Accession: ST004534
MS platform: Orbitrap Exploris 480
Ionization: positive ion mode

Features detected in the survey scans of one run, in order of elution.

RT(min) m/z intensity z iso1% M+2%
2.69 1067.855 3.3e4 - - -
2.69 1055.141 3.3e4 - - -
2.69 1050.554 3.0e4 3 148 -
2.69 1097.034 2.9e4 - - -
2.69 1080.226 2.9e4 - - -
2.69 1099.036 2.3e4 - - -
2.73 1107.594 1.3e5 1 58 -
2.73 1101.913 1.2e5 - - -
2.73 1118.951 9.6e4 - - -
2.73 1127.802 4.3e4 - - -
2.74 1130.458 7.3e4 - - -
2.74 1132.778 6.3e4 - - -
2.74 1107.003 6.3e4 - - -
2.74 1111.977 6.0e4 - - -
2.74 1137.979 3.6e4 - - -
2.74 1132.713 3.2e4 - - -
2.75 1134.458 6.8e4 - - -
2.75 1142.368 6.6e4 - - -
2.75 1148.760 5.5e4 - - -
2.75 1138.346 4.5e4 - - -
2.75 1107.153 4.3e4 - - -
2.75 1125.595 3.1e4 - - -
2.76 1107.948 9.0e4 - - -
2.76 1132.460 7.8e4 2 155 -
2.76 1146.986 7.5e4 - - -
2.76 1134.314 7.1e4 - - -
2.76 1103.376 7.0e4 1 85 -
2.76 1140.823 5.5e4 - - -
2.76 1124.388 4.8e4 - - -
2.76 1101.979 4.6e4 - - -
2.76 1132.750 4.4e4 - - -
2.76 1118.563 4.2e4 - - -
2.76 1115.847 3.3e4 - - -
2.77 1104.927 8.9e4 - - -
2.77 1134.717 7.6e4 - - -
2.77 1114.344 7.4e4 - - -
2.77 1124.071 5.9e4 - - -
2.77 1127.938 5.7e4 - - -
2.77 1129.450 4.8e4 - - -
2.77 1123.985 4.4e4 - - -
2.77 1103.182 4.1e4 - - -
2.77 1120.033 4.1e4 - - -
2.77 1142.480 3.0e4 - - -
2.77 1132.231 3.0e4 3 103 -
2.78 1145.764 1.4e5 - - -
2.78 1112.982 6.8e4 - - -
2.78 1111.447 5.9e4 - - -
2.78 1143.367 4.8e4 1 104 -
2.78 1130.789 4.7e4 - - -
2.78 1118.203 3.5e4 - - -
2.78 1132.691 3.2e4 - - -
2.80 1115.713 1.1e5 - - -
2.80 1100.910 8.7e4 - - -
2.80 1141.655 7.7e4 - - -
2.80 1126.828 7.5e4 - - -
2.80 1112.811 6.7e4 - - -
2.80 1109.442 6.7e4 - - -
2.80 1146.347 3.8e4 2 88 -
2.80 1120.271 3.8e4 2 93 -
2.80 1129.238 2.7e4 - - -
2.81 1117.947 1.4e5 - - -
2.81 1118.733 1.0e5 - - -
2.81 1128.719 7.9e4 - - -
2.81 1106.154 6.7e4 - - -
2.81 1141.580 5.9e4 - - -
2.81 1109.961 5.4e4 - - -
2.81 1120.346 5.3e4 - - -
2.81 1108.504 4.7e4 - - -
2.81 1113.783 4.2e4 - - -
2.81 1137.055 4.0e4 - - -
2.81 1101.824 2.9e4 - - -
2.82 1114.654 1.1e5 - - -
2.82 1143.970 1.1e5 - - -
2.82 1119.956 8.2e4 - - -
2.82 1117.351 7.2e4 - - -
2.82 1142.560 6.7e4 - - -
2.82 1126.984 5.3e4 - - -
2.82 1141.951 5.1e4 - - -
2.82 1129.164 3.0e4 - - -
2.83 1116.941 8.9e4 - - -
2.83 1126.710 5.9e4 - - -
2.83 1122.967 5.9e4 - - -
2.83 1141.820 5.5e4 - - -
2.83 1127.791 4.0e4 - - -
2.84 1145.984 1.4e5 - - -
2.84 1121.757 9.0e4 - - -
2.84 1125.827 9.0e4 - - -
2.84 1105.864 7.8e4 - - -
2.84 1110.538 7.2e4 - - -
2.84 1102.533 7.1e4 1 75 -
2.84 1113.981 7.0e4 - - -
2.84 1102.983 6.5e4 - - -
2.84 1116.548 5.7e4 - - -
2.84 1108.015 4.9e4 - - -
2.84 1129.718 4.5e4 - - -
2.89 1163.012 9.4e4 - - -
2.89 1193.716 5.7e4 - - -
2.89 1164.391 5.3e4 - - -
2.90 1176.448 8.7e4 - - -
2.90 1151.072 8.0e4 - - -
2.90 1167.617 5.7e4 - - -
2.93 1175.869 8.7e4 - - -
2.93 1180.544 7.2e4 - - -
2.93 1184.086 5.9e4 - - -
2.94 1172.437 1.2e5 - - -
2.94 1162.469 8.3e4 - - -
2.94 1168.399 7.7e4 - - -
2.94 1174.362 6.7e4 - - -
2.94 1167.289 5.8e4 - - -
2.95 1168.020 8.6e4 - - -
2.95 1189.869 6.5e4 - - -
2.95 1163.083 5.4e4 - - -
2.95 1163.681 5.2e4 - - -
2.96 1181.734 9.4e4 - - -
2.96 1180.892 8.2e4 - - -
2.96 1156.331 7.4e4 - - -
2.96 1167.482 6.7e4 - - -
2.97 1190.281 7.9e4 - - -
2.99 1179.471 8.0e4 - - -
2.99 1181.546 5.5e4 - - -
2.99 1153.022 4.5e4 - - -
3.01 1160.329 9.1e4 - - -
